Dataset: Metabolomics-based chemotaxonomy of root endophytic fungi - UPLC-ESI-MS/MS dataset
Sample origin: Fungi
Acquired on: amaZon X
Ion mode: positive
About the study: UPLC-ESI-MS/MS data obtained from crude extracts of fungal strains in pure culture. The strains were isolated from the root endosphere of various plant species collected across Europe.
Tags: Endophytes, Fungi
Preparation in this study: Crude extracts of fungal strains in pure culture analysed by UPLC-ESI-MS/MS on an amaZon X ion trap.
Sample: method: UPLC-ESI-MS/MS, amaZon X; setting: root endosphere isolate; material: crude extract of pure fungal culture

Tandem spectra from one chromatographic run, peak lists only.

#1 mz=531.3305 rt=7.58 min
mz|Relative intensity
175.0197|35
185.1394|22
187.9708|29
217.0744|99
217.9804|28
242.9590|31
244.9825|42
258.9729|1000
260.0341|122
272.9780|307
273.8673|62
284.9316|27
296.9731|22
315.0812|43
322.9620|29
340.9732|23
417.0840|22
427.9594|21
442.0218|29
442.9389|55
444.9901|159
446.1082|49
463.0298|46
467.0506|122
468.1047|37
469.0473|53
470.9593|25
484.9927|106
485.9845|27
487.0345|60
494.9977|33
496.0009|27
501.9979|41
503.0508|31
512.9666|219
514.1091|43

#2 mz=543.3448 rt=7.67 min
mz|Relative intensity
175.0188|62
202.9870|120
245.0375|402
246.0440|52
297.0156|156
297.9271|22
299.0276|330
300.0347|47
324.9661|28
457.1544|23
469.0302|97
470.0272|20
475.0434|105
476.0667|29
479.0780|31
481.0488|33
482.9586|28
497.0346|191
498.0962|53
499.0355|52
506.9853|242
507.9968|102
509.0216|30
515.0137|163
516.0634|66
522.9876|39
523.9921|82
525.0135|1000
526.0071|305
527.0217|108

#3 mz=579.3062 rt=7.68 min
mz|Relative intensity
163.0546|84
191.0171|151
219.0225|415
219.9869|99
231.0865|92
258.9919|334
293.0452|69
311.0248|180
311.9752|68
325.0671|120
326.9801|183
355.0241|260
355.9745|79
360.9572|90
366.9048|99
453.0788|133
471.0157|164
472.9778|84
480.9999|195
482.0468|86
483.0069|70
484.0040|131
491.0665|82
497.0183|1000
498.0033|526
498.9992|358
501.0064|75
506.9486|87
515.0559|312
517.0146|73
525.0034|263
532.9733|143
543.0107|599
544.0111|230
561.0043|377
561.9366|146

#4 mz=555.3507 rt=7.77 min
mz|Relative intensity
437.0199|137
437.9812|27
441.0653|54
451.0304|121
452.0173|30
468.0305|26
469.0199|129
470.0645|39
483.0726|116
511.0070|130
512.0100|56
512.9545|38
527.0188|1000
527.9933|289
529.0181|86
539.9493|37

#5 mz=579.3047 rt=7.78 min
mz|Relative intensity
219.0337|321
221.0425|65
259.0078|168
298.9373|79
311.0225|70
315.0079|231
316.0550|62
324.9885|163
339.0563|57
354.9838|203
367.0107|113
470.1087|71
471.0619|130
480.9996|200
491.0026|114
496.9940|502
497.9327|83
499.0068|639
500.0378|233
501.0023|94
515.0169|535
515.9971|154
516.9792|105
525.0529|316
525.9938|188
533.0156|203
534.0432|143
535.0711|99
542.9993|1000
544.0299|261
545.0045|88
559.9812|65
560.1998|62
560.9964|731
562.0253|144
563.1107|91

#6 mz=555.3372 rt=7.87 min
mz|Relative intensity
437.0326|105
438.0601|59
441.0693|45
442.0813|25
451.0421|99
452.0424|35
468.0261|35
469.0343|161
469.9996|38
470.9960|24
483.0198|113
484.0655|32
511.0305|140
512.0296|83
513.0421|83
513.9317|24
527.0195|1000
527.9977|251
529.0104|63
538.0275|92
539.0148|41

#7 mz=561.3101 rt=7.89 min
mz|Relative intensity
481.0245|85
497.0840|20
499.0497|121
515.0908|25
517.0771|140
518.1002|47
525.0783|71
526.0490|35
526.9808|71
542.0634|34
543.0305|686
544.0253|235
545.0026|1000

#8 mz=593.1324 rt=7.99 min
mz|Relative intensity
273.0235|30
297.0222|28
314.9731|60
453.0827|42
481.0937|32
498.0865|33
499.0432|50
500.0223|34
514.0155|29
515.0283|95
516.0607|43
524.0460|37
524.9904|90
526.0739|56
532.8228|54
533.9498|44
538.9628|34
542.9796|1000
544.0128|338
545.0427|57
547.0247|79
548.0852|40
549.0101|53
557.0426|235
557.9643|56
558.9982|61
559.1987|30
560.1031|33
561.0016|265
562.0205|448
564.0024|44
571.9906|36
574.0037|162
574.9971|264
576.0413|144
577.0872|35

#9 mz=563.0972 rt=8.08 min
mz|Relative intensity
481.0292|48
497.9673|21
499.0245|44
500.0258|28
525.9968|27
527.0437|115
544.0593|47
545.0302|1000
546.0302|307
547.0367|45

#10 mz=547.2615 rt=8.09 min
mz|Relative intensity
216.9633|68
220.9465|61
273.0341|196
275.0172|380
275.9569|64
297.9957|109
300.8978|93
324.9863|451
438.9999|85
443.0132|100
455.0111|221
457.0420|60
459.0486|82
460.0543|60
461.0038|623
461.9987|138
468.0922|62
472.9852|177
475.0706|55
479.0720|182
480.0389|62
483.0274|1000
484.0296|260
485.0055|206
486.0381|105
487.0681|77
501.0049|898
502.0386|270
503.0128|73
511.0160|412
511.9983|163
515.1156|52
527.9944|84
528.9729|889
529.9814|210
531.0018|80

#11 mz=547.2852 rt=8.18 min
mz|Relative intensity
273.0471|78
274.0383|26
275.0568|115
286.9658|24
324.9497|25
439.0699|22
443.0432|21
445.0606|42
454.9644|37
456.0214|33
457.1050|112
457.9672|28
459.0705|26
461.0818|206
462.0734|72
467.0219|219
468.0424|125
468.9529|24
473.0499|164
474.0678|44
483.0172|591
484.0150|123
485.0552|102
485.9797|46
487.0880|23
492.9859|34
500.9966|480
501.9756|123
503.0305|39
511.0138|1000
512.0052|281
512.9720|54
527.9669|27
528.9959|502
530.0250|145
531.0512|92

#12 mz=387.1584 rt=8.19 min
mz|Relative intensity
163.0463|34
237.0467|210
245.1175|23
341.1834|1000
342.1588|220
369.1691|66
